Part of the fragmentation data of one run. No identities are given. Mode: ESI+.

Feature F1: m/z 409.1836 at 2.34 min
>40% at m/z 409.1842.
10-40% at m/z 184.0733 241.1434 278.1610.
<10% at m/z 127.0775 134.0997 136.0369 136.0560 139.0755 142.0314 168.0754 225.1069 260.1456 283.1497 291.0419 309.2633 313.0818 348.2608.

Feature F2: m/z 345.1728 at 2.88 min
>40% at m/z 181.0500.
10-40% at m/z 97.0274 125.0590 137.0601 140.0475 153.0590 182.0524.
<10% at m/z 109.0663 109.1005 110.0378 143.0874 145.0682 173.0963 177.0922 180.9748 209.1200 223.1090 237.0912.

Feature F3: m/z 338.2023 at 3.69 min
>40% at m/z 338.2021.
10-40% at m/z 81.0792 99.0422 107.0488 109.0629 120.0868 122.0677 135.0895 139.0744 151.0267 157.1021 166.0753 183.1593 192.0149 195.1003 249.1015 277.1832 336.1941.

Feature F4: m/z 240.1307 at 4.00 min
>40% at m/z 105.0337.
10-40% at m/z 106.0370 163.0757.
<10% at m/z 77.0370 91.0611 122.0576 122.1030 135.0793 149.0950 151.0782 171.0159 173.0113 173.1371 174.9735 193.0429 199.0994 226.0984 232.1481.

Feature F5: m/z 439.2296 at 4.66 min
>40% at m/z 439.2277.
10-40% at m/z 95.0853 133.1111 137.1026 139.1116 143.0607 147.0879 149.0938 153.0911 191.1044 233.1546 239.1123 300.2142 319.1536 385.3275 407.2882 436.2724 437.2834.

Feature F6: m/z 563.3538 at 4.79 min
>40% at m/z 561.3380 563.3561.
10-40% at m/z 125.0970 155.1091 189.1126 219.1367 227.1295 364.2254 503.3011.
<10% at m/z 127.0729 165.0929 181.0851 193.1245 217.1015 217.1525 349.2137 355.2090 363.2155.

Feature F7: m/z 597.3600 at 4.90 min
>40% at m/z 597.3596.
10-40% at m/z 109.1004 179.1068 227.1276 251.1276 379.2139 409.1818 423.2046 595.3094 595.3453.
<10% at m/z 123.0429 147.1145 171.1214 184.0713 189.1146 411.2023 437.2133 579.3364.

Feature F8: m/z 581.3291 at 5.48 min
>40% at m/z 579.3494 581.3296.
10-40% at m/z 126.0669 153.0524 193.0815 193.1203 207.1414 211.0916 227.1212 233.0834 235.1421 393.2202 409.2200 410.2267 421.2185 422.2264 461.2594 578.3290.

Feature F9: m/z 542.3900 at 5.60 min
>40% at m/z 199.1699.
10-40% at m/z 200.1733.
<10% at m/z 91.0535 95.0847 105.0701 107.0845 119.0848 125.0613 125.0956 133.0862 149.0939 154.0965 177.1271 183.0990 205.1638 253.1346 290.0914 489.3556.

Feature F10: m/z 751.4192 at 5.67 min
>40% at m/z 751.4188.
10-40% at m/z 107.0859 157.0870 177.0950 184.0729 185.0804 197.0739 227.1249 251.1254 293.1357 293.6771 333.2083 349.1566 364.7285 425.2088 565.3370 595.3147 749.4106.

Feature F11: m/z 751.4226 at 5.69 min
>40% at m/z 751.4246.
10-40% at m/z 151.1068 193.1253 211.0994 223.1338 245.1365 293.2098 324.1611 333.1612 423.1963 423.2293 487.2189 519.2953 563.3188 564.2493 575.3103 595.3109 749.4172.

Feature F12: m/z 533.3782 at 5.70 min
>40% at m/z 531.3599 533.3796.
10-40% at m/z 321.2046.
<10% at m/z 84.0905 135.1139 141.0946 149.0605 189.0851 210.1193 228.1029 237.0955 243.1064 313.1803 347.2073 377.1908 403.2035 405.2134 473.2859.

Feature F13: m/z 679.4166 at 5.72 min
>40% at m/z 679.4163.
10-40% at m/z 677.3595.
<10% at m/z 101.0750 151.1139 153.0918 184.0740 209.1166 223.1374 227.1284 334.2126 385.2193 429.2595 433.2130 437.2496 449.3008 489.2398 491.3148 492.3127.

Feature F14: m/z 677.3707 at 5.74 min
>40% at m/z 677.3722.
10-40% at m/z 184.0763 247.1420 491.3128 515.3186.
<10% at m/z 119.0910 155.0868 159.1163 177.0924 227.1315 269.1565 433.3187 437.2218 441.3088 449.3025 469.3270 516.3186 603.4048.

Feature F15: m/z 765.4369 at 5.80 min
>40% at m/z 765.4376.
10-40% at m/z 437.2197 577.3351 763.4244.
<10% at m/z 155.1050 171.0999 184.0798 211.0919 225.1112 228.1321 280.1485 351.2126 409.2173 421.2195 501.3288 565.2698 709.4326 762.4465.

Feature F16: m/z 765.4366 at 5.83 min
>40% at m/z 765.4377.
10-40% at m/z 227.1282 577.3331 763.4161.
<10% at m/z 85.0649 95.0840 189.1105 193.1273 209.1190 211.0976 230.1469 245.1385 351.2135 415.2233 437.2136 438.2257 505.3526 675.4472.

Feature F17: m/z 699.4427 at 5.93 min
>40% at m/z 699.4441.
10-40% at m/z 227.1266 393.2649 697.4138.
<10% at m/z 121.1007 123.0820 125.0985 133.1025 183.1082 194.0930 209.1173 245.1382 277.1821 371.2149 391.2430 509.3203 605.4196 696.4200.

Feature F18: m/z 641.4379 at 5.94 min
>40% at m/z 333.1467.
10-40% at m/z 135.0446 334.1497.
<10% at m/z 161.0970 311.1623 312.1673.

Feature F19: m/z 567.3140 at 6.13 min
>40% at m/z 567.3149.
10-40% at m/z 133.1011 167.1095 181.1223 207.1453 210.1138 211.0920 213.1137 227.1287 371.2472 379.2119 393.2309 423.1981 423.2278 424.2072 535.3152 565.3650.
<10% at m/z 394.2318.

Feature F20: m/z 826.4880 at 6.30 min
>40% at m/z 227.1279 245.1390 313.2731 483.3672.
10-40% at m/z 171.1054 189.1119 228.1324 246.1407 314.2772 484.3702.
<10% at m/z 91.0383 125.0947 163.0571 239.2347 299.2045 485.3789 823.4592 823.5090.

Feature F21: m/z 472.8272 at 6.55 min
>40% at m/z 89.0601 173.0636 199.1154 333.1893 471.2311 471.2610.
10-40% at m/z 96.0515 132.0913 133.0852 154.1285 165.0913 173.1379 177.1163 207.1538 218.1974 221.1448 305.0923 397.2754.

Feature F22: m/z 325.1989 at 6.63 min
>40% at m/z 186.2207.
10-40% at m/z 105.9370 146.0946 147.0490 163.1040 184.2065 186.1861 187.2253 228.2293.
<10% at m/z 109.0634 121.0906 175.1104.

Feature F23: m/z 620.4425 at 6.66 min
>40% at m/z 620.4410.
10-40% at m/z 283.2631 540.0067.
<10% at m/z 89.0609 133.0870 177.1127 284.2675 287.9504 289.9408 393.9701 415.9757 417.3137 457.9860 475.9936 477.9872 558.0125 587.4042 605.4182.

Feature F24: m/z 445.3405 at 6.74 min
>40% at m/z 443.3342.
10-40% at m/z 445.3398.
<10% at m/z 309.2794.

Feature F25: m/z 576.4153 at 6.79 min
>40% at m/z 576.4154.
10-40% at m/z 177.1130 283.2628.
<10% at m/z 99.0411 102.0631 133.0829 134.0882 147.1147 169.1279 171.1060 227.1260 251.1299 263.2486 284.2672 369.2170 371.2391 396.3861 574.3572.

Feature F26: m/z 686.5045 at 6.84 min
>40% at m/z 255.2322 283.2632.
10-40% at m/z 133.0853 177.1120 256.2357 284.2666.
<10% at m/z 87.0439 89.0591 125.0958 188.1034 189.1137 221.1385 227.1295 283.1753 285.2704 311.2950 377.2161 421.2430.

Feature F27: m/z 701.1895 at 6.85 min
>40% at m/z 283.2637.
10-40% at m/z 133.0857 177.1120 284.2665 311.2955.
<10% at m/z 89.0596 109.1003 135.0961 166.0904 175.0972 199.0966 221.1386 227.1303 239.1495 283.1753 327.2888 377.2152 437.2325.

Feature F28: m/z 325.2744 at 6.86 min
>40% at m/z 186.2226.
10-40% at m/z 107.0818 109.1025 121.1015 138.1380 153.1250 165.0886 177.1295 185.0832 187.2269.

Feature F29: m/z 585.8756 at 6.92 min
>40% at m/z 283.2638.
10-40% at m/z 133.0857 177.1120 227.1274 284.2650.
<10% at m/z 87.0437 89.0585 109.0992 124.0870 134.0928 179.1191 221.1378 239.2377 283.1754 285.2707 377.2177 421.2369 583.3649.

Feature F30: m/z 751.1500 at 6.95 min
>40% at m/z 283.2632.
10-40% at m/z 133.0871 177.1126 284.2672 311.2946.
<10% at m/z 89.0593 159.1019 184.0749 221.1413 227.1268 239.2376 283.1725 312.2981 377.2128 421.2386 657.3633 749.4172 749.4659.

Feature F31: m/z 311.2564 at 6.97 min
>40% at m/z 135.0449 161.0963.
10-40% at m/z 95.0855 136.0500 146.0722 162.1003 177.0514 311.2554.
<10% at m/z 58.9390 93.0683 97.1024 105.0684 117.0661 133.0981 159.1154 204.1182 216.9989 270.1695.

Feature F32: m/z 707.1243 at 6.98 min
>40% at m/z 283.2637.
10-40% at m/z 133.0858 284.2673.
<10% at m/z 89.0585 177.1134 188.0998 189.1147 199.0953 221.1408 283.1755 285.2701 311.2928 312.3009 377.2104 523.2700 613.3392 705.4172 705.4741.

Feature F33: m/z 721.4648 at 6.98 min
>40% at m/z 283.2630 311.2936.
10-40% at m/z 89.0594 133.0856 177.1133 284.2682 312.2962 719.4343.
<10% at m/z 87.0422 131.0723 166.0887 184.0743 219.1250 221.1390 227.1291 283.1729 377.2177 441.2983.

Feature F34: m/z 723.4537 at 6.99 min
>40% at m/z 311.2950.
10-40% at m/z 133.0857 177.1143 283.2636 284.2675 312.2979.
<10% at m/z 87.0441 89.0600 124.0802 134.0887 221.1389 283.1771 313.2993 375.1973 377.2145 393.2144 721.4460 723.4453.

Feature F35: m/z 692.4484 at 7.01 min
>40% at m/z 283.2634 311.2939.
10-40% at m/z 89.0599 133.0857 177.1121 284.2672 312.2976.
<10% at m/z 109.1000 113.0615 131.0717 134.0892 184.0745 210.1167 221.1364 227.1273 313.2998 377.2138 689.4208.

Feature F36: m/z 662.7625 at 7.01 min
>40% at m/z 283.2628.
10-40% at m/z 133.0853 284.2679.
<10% at m/z 87.0420 89.0597 117.0920 123.1160 177.1123 221.1369 239.1498 283.1759 285.2683 311.2883 333.1427 333.1873 377.2124 419.2253 421.2385.

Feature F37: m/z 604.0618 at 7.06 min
>40% at m/z 283.2626.
10-40% at m/z 133.0847 284.2668 311.2953.
<10% at m/z 89.0584 102.0672 109.1030 113.0645 144.0768 177.1135 199.0958 239.1524 287.1466 375.1951 377.2150 421.2377 569.3121 601.4001.

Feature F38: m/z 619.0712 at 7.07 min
>40% at m/z 283.2618 540.0023.
10-40% at m/z 89.0576 119.0907 133.0829 177.1103 284.2668 311.2924 373.9684 393.9716 413.9738 455.9821 475.9921 477.9914 558.0197 616.4271 617.3394 617.4007.

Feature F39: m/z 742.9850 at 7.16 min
>40% at m/z 283.2639.
10-40% at m/z 250.0857 284.2660 311.2950 384.1909.
<10% at m/z 87.0386 89.0587 133.0860 155.1003 177.1124 183.1027 189.1151 221.1384 227.1305 237.1170 403.2075 484.3693 647.4705.

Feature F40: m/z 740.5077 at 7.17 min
>40% at m/z 250.0870.
10-40% at m/z 232.0775 251.0886 283.2634 311.2932 384.1925.
<10% at m/z 87.0433 131.0701 133.0885 175.1130 177.1124 190.1018 209.1160 265.1685 272.0660 283.1730 284.2670 738.4996.

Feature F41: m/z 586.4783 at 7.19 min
>40% at m/z 89.0593 133.0846 228.2331 317.1730 411.3621.
10-40% at m/z 109.0277 177.0880 177.1126 221.1105 245.1539 311.2926 312.2988 327.1992 371.2357 403.2116 567.4507 568.4360 584.4750.

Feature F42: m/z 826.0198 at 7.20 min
>40% at m/z 311.2946.
10-40% at m/z 133.0853 177.1121 312.2986 467.3337.
<10% at m/z 89.0596 184.0744 221.1370 251.0887 313.3009 331.1683 384.1946 385.1961 421.2425 465.3324 822.5628 823.5250 824.4827.

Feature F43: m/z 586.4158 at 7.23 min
>40% at m/z 283.2636.
10-40% at m/z 89.0597 228.2338 284.2677 317.1717.
<10% at m/z 90.9776 133.0855 135.1165 177.1117 196.0848 225.1131 228.1305 232.0785 283.3157 311.2939 333.1931 377.2215 583.3656.

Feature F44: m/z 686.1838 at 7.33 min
>40% at m/z 311.2948.
10-40% at m/z 133.0859 312.2982.
<10% at m/z 89.0591 144.0780 175.0972 177.1120 188.1050 199.0953 227.1307 283.1767 313.2996 325.2711 331.1708 377.2133 421.2407 569.3177 683.4589.

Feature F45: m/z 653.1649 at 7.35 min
>40% at m/z 311.2947.
10-40% at m/z 133.0855 184.0741 312.2972.
<10% at m/z 87.0432 95.0856 113.0592 117.0895 175.0951 177.1125 283.1761 309.2815 313.3037 333.1878 377.2161 421.2398 479.2378 651.4178.

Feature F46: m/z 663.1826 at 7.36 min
>40% at m/z 311.2953.
10-40% at m/z 133.0865 177.1138 184.0745 312.2958.
<10% at m/z 87.0410 89.0582 166.0890 221.1383 283.1774 283.2634 287.1471 309.2791 333.1933 377.2158 657.3686 660.4047 661.4425.

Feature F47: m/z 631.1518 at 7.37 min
>40% at m/z 311.2946.
10-40% at m/z 133.0860 177.1127 312.2975.
<10% at m/z 89.0603 109.1022 144.0756 166.0918 199.0923 283.1741 331.1732 333.1857 375.1976 377.2136 421.2419 507.2817 525.2880 629.4054.

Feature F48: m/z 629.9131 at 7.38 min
>40% at m/z 311.2943.
10-40% at m/z 133.0871 144.0770 177.1126 312.2974.
<10% at m/z 81.0713 89.0584 95.0853 107.0831 111.1192 137.1332 178.1172 221.1363 267.2709 333.1687 377.2171 421.2402 513.3293.

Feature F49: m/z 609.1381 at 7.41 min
>40% at m/z 311.2938.
10-40% at m/z 133.0860 177.1125 312.2981.
<10% at m/z 111.0771 125.1317 144.0793 166.0896 195.1016 333.1859 377.2119 421.2413 481.2603 499.3227 515.3163 548.3203 606.4040 607.4102.

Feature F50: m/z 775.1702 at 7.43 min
>40% at m/z 311.2943.
10-40% at m/z 89.0596 133.0857 177.1120 312.2986.
<10% at m/z 117.0891 134.0905 188.1041 221.1368 265.1634 283.1766 283.2601 309.2779 313.2994 377.2182 421.2413 701.3994 757.5692.

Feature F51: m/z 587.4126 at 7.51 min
>40% at m/z 587.4136.
<10% at m/z 97.0338 137.0632 159.1180 173.1319 175.0948 261.1463 281.1528 283.2619 284.2634 285.2639 289.1798 311.3029 317.1685 379.1804 527.3136 571.3229 585.4045.

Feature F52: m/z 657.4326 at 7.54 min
>40% at m/z 311.2948.
10-40% at m/z 133.0861 312.2972.
<10% at m/z 89.0599 107.0788 145.1017 177.1127 199.0932 283.1768 339.3261 377.2166 463.2538 465.2636 557.3665 654.4476 655.3384 655.4464 657.4236.

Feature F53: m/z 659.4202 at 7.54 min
>40% at m/z 311.2941.
10-40% at m/z 312.2979.
<10% at m/z 89.0594 95.0863 117.0914 133.0882 139.1106 177.1118 178.1169 188.0993 189.1067 199.0963 283.2643 297.1671 327.2024 339.3273 377.2175 657.4283.

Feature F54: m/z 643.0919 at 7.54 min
>40% at m/z 311.2945.
10-40% at m/z 133.0867 312.2986 641.4363.
<10% at m/z 81.0685 89.0610 95.0874 109.0984 177.1150 229.1556 283.1743 283.2644 313.3001 331.2266 333.1942 339.3278 345.1980 377.2177.

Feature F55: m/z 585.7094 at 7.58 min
>40% at m/z 311.2942.
10-40% at m/z 133.0858 312.2981.
<10% at m/z 87.0391 89.0594 177.1126 221.1406 261.1482 283.1774 283.2605 333.1917 377.2124 421.2420 465.2569 527.3622 529.3297 569.3089 569.5319.

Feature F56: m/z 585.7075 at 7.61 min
>40% at m/z 311.2949.
10-40% at m/z 133.0859 177.1119 221.1421 312.2970 333.1890 377.2171 569.3193.
<10% at m/z 89.0621 95.0864 199.1349 227.2025 243.1268 283.2626 378.2139 425.3422 427.3598 429.2949.

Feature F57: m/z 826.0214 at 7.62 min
>40% at m/z 311.2943 826.0183.
10-40% at m/z 133.0874 312.2983.
<10% at m/z 89.0593 177.1131 184.0715 188.0988 283.1786 283.2618 309.2812 377.2128 421.2445 421.2903 423.3084 427.2706 823.5522 824.0425.

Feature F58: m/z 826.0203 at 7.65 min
>40% at m/z 311.2946.
10-40% at m/z 89.0590 133.0844 184.0734 221.1410 283.2613 312.2986 319.1826 421.2943 422.3041 423.3090 424.3071 424.3410 467.3507 823.5419 826.0222.
<10% at m/z 283.1763 822.5474.

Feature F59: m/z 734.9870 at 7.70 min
>40% at m/z 311.2949.
10-40% at m/z 133.0854 312.2962.
<10% at m/z 89.0595 175.0986 177.1120 221.1381 283.1743 283.2629 333.1919 377.2106 419.2313 421.2449 425.2300 463.2639 492.3273 732.4940 733.4460.

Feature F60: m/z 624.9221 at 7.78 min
>40% at m/z 311.2944 622.0283.
10-40% at m/z 312.2981 477.9887 540.0013 623.0312.
<10% at m/z 89.0586 97.1024 147.1152 189.1092 215.1460 377.2143 393.9653 415.9697 421.2373 439.3575 475.9911 558.0154.

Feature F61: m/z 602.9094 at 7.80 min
>40% at m/z 311.2935.
10-40% at m/z 312.2997.
<10% at m/z 89.0613 95.0840 125.0987 133.0828 138.1377 153.0919 163.1117 177.1119 247.1379 249.1127 261.1465 279.2326 283.1698 303.1903 313.3025 449.3232.

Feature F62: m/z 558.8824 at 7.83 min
>40% at m/z 311.2941.
10-40% at m/z 233.1148 312.2996 349.2729.
<10% at m/z 89.0590 91.0573 95.0858 102.0684 133.0872 177.1146 199.0980 217.1046 249.1142 261.1437 312.2639 377.2130 499.3156 525.2760.

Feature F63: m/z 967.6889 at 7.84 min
>40% at m/z 967.6909.
<10% at m/z 147.1123 155.1142 167.1113 173.1480 177.1059 227.2013 237.1509 259.1295 283.2600 311.2938 377.2118 421.2927 471.3203 491.2917 963.6044 963.6567 965.6309.

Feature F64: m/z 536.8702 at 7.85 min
>40% at m/z 311.2942.
10-40% at m/z 312.2981.
<10% at m/z 95.0490 99.0689 157.1223 177.1103 184.0770 215.0760 223.1497 225.1108 282.2775 283.1748 313.2995 377.2148 525.2880 533.3765 534.3785 535.3589.

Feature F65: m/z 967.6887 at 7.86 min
>40% at m/z 967.6843.
10-40% at m/z 283.2642 311.2950 312.2968.
<10% at m/z 133.0849 227.1238 270.8608 309.2807 313.3117 423.2957 435.2882 475.3485 487.3338 489.3192 501.3247 523.3912 677.4225 781.4431.

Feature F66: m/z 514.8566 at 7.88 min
>40% at m/z 311.2952.
10-40% at m/z 139.1154 241.1458 312.2963 512.3671 513.3565.
<10% at m/z 85.0649 95.0829 109.1172 163.0736 164.1536 165.1630 185.1202 189.1685 191.1808 210.1050 227.1276 497.3746.

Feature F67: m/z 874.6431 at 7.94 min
>40% at m/z 311.2944.
10-40% at m/z 283.2632 312.2981.
<10% at m/z 89.0585 133.0863 175.0902 177.1108 262.2557 284.2639 309.2787 313.3011 331.1696 421.2341 549.2833 559.3384 871.5468 872.5703 874.6428.

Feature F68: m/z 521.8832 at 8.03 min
>40% at m/z 117.0928 173.1539 207.1422 270.3128 298.3458 311.2170 369.2585 520.3619.
10-40% at m/z 115.1077 126.1049 181.1218 207.0906 221.1192 249.1202 265.1390 267.1273 298.3112 445.3099.

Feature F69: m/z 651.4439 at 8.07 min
>40% at m/z 651.4446.
10-40% at m/z 171.1406 199.1702 227.2020 283.2619 311.2936 395.2038 649.4364.
<10% at m/z 133.0879 197.0786 221.1392 313.2797 373.2297 421.2341 463.3378 477.3513 491.3301 547.3469.

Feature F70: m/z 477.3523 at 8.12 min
>40% at m/z 311.2945.
10-40% at m/z 312.2946 475.3390 477.3506.
<10% at m/z 93.0674 107.0876 111.0834 130.0989 133.1030 137.0910 161.0530 219.0994 221.1143 225.0395 235.1414 271.0244 313.3058 459.3514.

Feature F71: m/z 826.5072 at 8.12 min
>40% at m/z 283.2636.
10-40% at m/z 133.0872 284.2663 311.2938 312.2987 824.5591.
<10% at m/z 89.0621 177.1127 190.1216 333.1540 377.2167 405.2901 413.2460 447.3280 449.3253 823.5616 823.5776 824.5175.

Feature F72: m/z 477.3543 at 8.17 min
>40% at m/z 477.3552.
<10% at m/z 97.0621 97.1005 109.0631 111.0457 123.0974 132.0894 145.1036 168.1089 171.0575 172.0121 191.1798 217.2073 235.1617 245.0667 251.0544 475.2997.

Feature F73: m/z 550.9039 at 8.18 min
>40% at m/z 173.1530 548.6133 549.3719.
10-40% at m/z 115.1141 117.0892 133.0858 231.1961 233.1596 289.1628 299.3436 320.2079 341.3128 369.2587 371.2511 387.2700 505.3406 512.4056 545.3767.

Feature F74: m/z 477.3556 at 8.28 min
>40% at m/z 477.3560.
<10% at m/z 121.1061 146.1020 161.1012 166.0832 169.0813 177.1204 250.0748 251.1286 301.1505 306.1379 312.1771 361.1925 363.1712 363.2035 419.2476 462.3365 475.3455.

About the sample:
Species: Homo sapiens
Mass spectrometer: maXis
Material: hand skin swab
Time: lab visit
Extract: methanol 100%
Treatment: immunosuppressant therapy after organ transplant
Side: Left
Method: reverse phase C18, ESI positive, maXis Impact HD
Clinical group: transplant recipients, chronic illness
Title: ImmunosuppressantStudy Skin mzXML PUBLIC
